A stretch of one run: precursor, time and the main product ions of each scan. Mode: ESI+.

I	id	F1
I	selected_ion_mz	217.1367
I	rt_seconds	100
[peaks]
[201.111, 72] [200.109, 582] [171.127, 72]
[144.057, 312] [143.048, 42] [130.024, 414]
[102.026, 96] [88.082, 152] [84.014, 1000]
[71.054, 76]
$$$$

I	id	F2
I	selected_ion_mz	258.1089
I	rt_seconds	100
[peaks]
[223.070, 47] [195.071, 110] [170.058, 106]
[169.055, 1000] [168.059, 47]
$$$$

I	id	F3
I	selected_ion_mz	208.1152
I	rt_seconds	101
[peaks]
[164.192, 40] [150.043, 59] [148.088, 164]
[122.048, 57] [120.053, 49] [107.058, 51]
[106.045, 84] [105.042, 1000] [105.015, 45]
[103.026, 129] [79.023, 45]
$$$$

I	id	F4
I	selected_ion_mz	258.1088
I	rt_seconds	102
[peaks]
[195.072, 111] [170.057, 118] [169.054, 1000]
$$$$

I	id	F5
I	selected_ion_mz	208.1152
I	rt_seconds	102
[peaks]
[193.076, 43] [148.089, 185] [109.012, 52]
[105.041, 1000] [104.026, 50] [103.026, 188]
[84.930, 114] [79.023, 47]
$$$$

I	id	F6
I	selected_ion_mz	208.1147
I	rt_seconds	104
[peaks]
[148.090, 172] [133.081, 64] [132.022, 59]
[120.055, 59] [106.045, 54] [105.042, 1000]
[105.016, 72] [84.929, 158] [79.024, 81]
$$$$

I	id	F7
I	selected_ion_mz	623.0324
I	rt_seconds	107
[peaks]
[623.031, 1000] [558.015, 309] [541.008, 97]
[540.004, 922] [477.986, 331] [475.990, 199]
[457.979, 57] [455.981, 175] [415.967, 143]
[413.968, 128] [393.964, 230] [373.957, 49]
[352.934, 43] [351.949, 98] [331.943, 125]
[329.947, 54] [291.926, 43] [289.928, 63]
[287.936, 46] [269.923, 47]
$$$$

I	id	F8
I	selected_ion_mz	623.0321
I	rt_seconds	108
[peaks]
[623.032, 1000] [558.013, 280] [541.004, 100]
[540.003, 846] [477.984, 337] [475.991, 188]
[457.980, 51] [455.982, 160] [415.965, 114]
[413.969, 122] [393.964, 190] [391.967, 43]
[353.946, 42] [351.951, 67] [331.944, 96]
[311.937, 39] [291.923, 39] [289.931, 64]
$$$$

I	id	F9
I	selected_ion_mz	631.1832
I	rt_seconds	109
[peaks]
[631.183, 1000] [617.240, 44] [613.172, 74]
[539.128, 56] [487.130, 43] [486.127, 41]
[485.159, 47] [467.148, 143] [337.058, 39]
[319.057, 39] [295.100, 45] [215.000, 36]
[173.023, 48]
$$$$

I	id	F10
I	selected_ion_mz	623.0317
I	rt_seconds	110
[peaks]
[623.031, 1000] [558.016, 304] [541.007, 101]
[540.003, 864] [477.985, 348] [475.990, 194]
[457.979, 53] [455.983, 146] [415.965, 117]
[413.969, 125] [393.963, 177] [351.950, 56]
[331.944, 82] [289.931, 51]
$$$$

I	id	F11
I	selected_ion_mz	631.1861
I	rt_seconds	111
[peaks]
[631.185, 1000] [614.178, 49] [613.170, 67]
[539.135, 57] [485.159, 82] [468.145, 56]
[467.146, 135] [449.138, 61] [335.107, 39]
[323.099, 42] [317.088, 45]
$$$$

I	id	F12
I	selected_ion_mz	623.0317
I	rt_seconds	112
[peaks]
[623.031, 1000] [558.015, 314] [541.005, 92]
[540.003, 906] [477.985, 376] [475.989, 188]
[457.977, 55] [455.982, 176] [415.966, 120]
[413.971, 127] [393.964, 217] [373.955, 42]
[353.945, 43] [351.951, 87] [331.944, 97]
[290.916, 46] [289.931, 45] [269.923, 39]
$$$$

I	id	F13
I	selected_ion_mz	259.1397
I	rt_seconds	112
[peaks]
[259.140, 104] [190.059, 82] [189.057, 1000]
[146.048, 163]
$$$$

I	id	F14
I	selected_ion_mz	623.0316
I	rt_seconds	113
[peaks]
[623.031, 1000] [559.018, 38] [558.014, 273]
[541.007, 94] [540.004, 903] [477.984, 317]
[475.988, 186] [457.976, 63] [455.983, 167]
[415.966, 122] [413.970, 115] [395.958, 42]
[393.963, 176] [373.952, 39] [353.945, 50]
[351.949, 69] [331.942, 94] [311.935, 43]
[290.914, 48] [289.930, 48] [287.936, 41]
[125.966, 44]
$$$$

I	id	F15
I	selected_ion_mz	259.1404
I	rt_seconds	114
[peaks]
[259.140, 126] [190.060, 79] [189.057, 1000]
[146.048, 117] [144.032, 43]
$$$$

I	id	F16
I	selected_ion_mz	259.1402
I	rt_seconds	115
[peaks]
[259.140, 93] [190.060, 113] [189.057, 1000]
[146.047, 124] [144.031, 53]
$$$$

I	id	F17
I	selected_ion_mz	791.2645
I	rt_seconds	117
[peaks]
[791.262, 1000] [774.253, 117] [773.247, 192]
[644.011, 74] [175.038, 34]
$$$$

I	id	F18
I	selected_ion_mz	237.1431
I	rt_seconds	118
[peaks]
[237.143, 883] [191.134, 41] [138.086, 132]
[137.082, 1000] [135.067, 44]
$$$$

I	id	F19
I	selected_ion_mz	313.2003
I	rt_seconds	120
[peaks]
[313.200, 1000] [311.169, 22] [244.122, 26]
[243.118, 303] [223.157, 18] [222.155, 93]
[221.149, 20] [165.081, 24] [152.072, 78]
[151.064, 29] [123.066, 42] [112.061, 13]
[84.049, 13]
$$$$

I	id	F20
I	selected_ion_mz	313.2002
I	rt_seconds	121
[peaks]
[313.200, 1000] [311.176, 14] [244.122, 58]
[243.118, 333] [222.155, 95] [221.147, 21]
[165.081, 16] [153.076, 15] [152.070, 81]
[151.063, 30] [123.064, 26] [105.042, 15]
$$$$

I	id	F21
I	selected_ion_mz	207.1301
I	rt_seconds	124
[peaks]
[207.130, 192] [160.052, 145] [147.066, 56]
[140.029, 56] [132.056, 149] [132.016, 56]
[117.036, 73] [115.030, 89] [105.042, 1000]
[103.025, 74]
$$$$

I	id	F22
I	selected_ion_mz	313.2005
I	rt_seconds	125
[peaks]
[313.200, 1000] [251.157, 59] [251.104, 36]
[244.123, 39] [243.118, 234] [243.053, 37]
[226.085, 62] [222.155, 62] [221.146, 51]
[215.063, 45] [195.088, 50] [177.011, 59]
[162.070, 56] [144.057, 67] [133.078, 39]
[111.026, 37] [110.044, 43] [84.050, 42]
[84.012, 44]
$$$$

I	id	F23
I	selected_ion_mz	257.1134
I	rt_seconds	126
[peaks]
[257.113, 1000] [242.089, 17] [229.118, 8]
[229.082, 12] [216.071, 35] [215.064, 55]
[214.062, 7] [211.104, 10] [201.119, 5]
[190.056, 8] [189.057, 120] [176.049, 8]
[175.041, 9] [174.035, 9] [164.049, 14]
[146.048, 17] [144.033, 6]
$$$$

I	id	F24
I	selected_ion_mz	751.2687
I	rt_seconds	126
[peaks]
[749.247, 440] [620.218, 97] [619.221, 168]
[488.175, 131] [487.177, 377] [470.169, 122]
[469.165, 421] [467.148, 131] [451.153, 239]
[353.113, 127] [337.118, 90] [335.104, 331]
[296.107, 83] [295.105, 284] [278.103, 83]
[277.095, 630] [249.097, 221] [235.079, 113]
[233.098, 156] [231.085, 216] [217.066, 109]
[214.060, 81] [213.057, 1000] [205.067, 85]
[203.092, 103] [201.069, 93] [195.044, 110]
[189.071, 230] [175.051, 178] [161.075, 108]
[157.026, 106] [149.036, 111] [117.029, 141]
[115.012, 88] [111.017, 168] [96.999, 78]
$$$$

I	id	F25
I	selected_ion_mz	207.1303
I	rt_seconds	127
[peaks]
[190.103, 102] [144.035, 44] [120.055, 75]
[105.042, 1000] [103.025, 170] [79.022, 102]
$$$$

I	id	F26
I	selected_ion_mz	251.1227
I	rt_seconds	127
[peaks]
[234.094, 173] [193.113, 69] [122.069, 73]
[106.044, 69] [105.042, 1000] [84.014, 151]
$$$$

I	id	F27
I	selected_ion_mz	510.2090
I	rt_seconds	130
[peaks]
[381.163, 67] [306.057, 41] [288.053, 57]
[278.129, 122] [274.088, 93] [257.067, 45]
[256.075, 129] [217.072, 42] [211.050, 44]
[200.054, 41] [199.052, 281] [195.023, 125]
[181.039, 157] [177.012, 382] [153.046, 99]
[146.038, 74] [145.037, 1000] [130.025, 273]
[129.077, 50] [127.023, 63] [99.027, 202]
[84.013, 41]
$$$$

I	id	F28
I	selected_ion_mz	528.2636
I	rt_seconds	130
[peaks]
[510.265, 44] [421.122, 43] [314.121, 42]
[313.183, 172] [312.178, 999] [312.145, 41]
[217.066, 62] [216.125, 82] [215.122, 1000]
[213.066, 65] [196.043, 42] [195.094, 83]
[189.068, 91] [185.077, 60] [184.071, 47]
[173.069, 40] [171.056, 50] [169.110, 71]
[167.098, 52] [152.009, 43] [126.027, 56]
[110.046, 42] [86.063, 40] [70.033, 87]
$$$$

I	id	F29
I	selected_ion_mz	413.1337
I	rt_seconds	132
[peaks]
[281.085, 303] [163.022, 52] [162.019, 667]
[137.039, 76] [136.037, 1000]
$$$$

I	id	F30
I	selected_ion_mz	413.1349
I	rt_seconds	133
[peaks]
[281.085, 318] [185.079, 49] [163.020, 71]
[162.019, 711] [137.042, 58] [136.037, 1000]
[110.043, 44]
$$$$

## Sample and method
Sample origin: Xerocomellus mendocinensis
Instrument: impact HD
Study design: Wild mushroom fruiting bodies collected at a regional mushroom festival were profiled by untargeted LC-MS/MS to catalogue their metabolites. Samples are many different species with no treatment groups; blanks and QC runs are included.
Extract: methanol
Material: mushroom fruiting body tissue
Setting: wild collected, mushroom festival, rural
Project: Mount Pisgah Mushrooms 2019 Samples
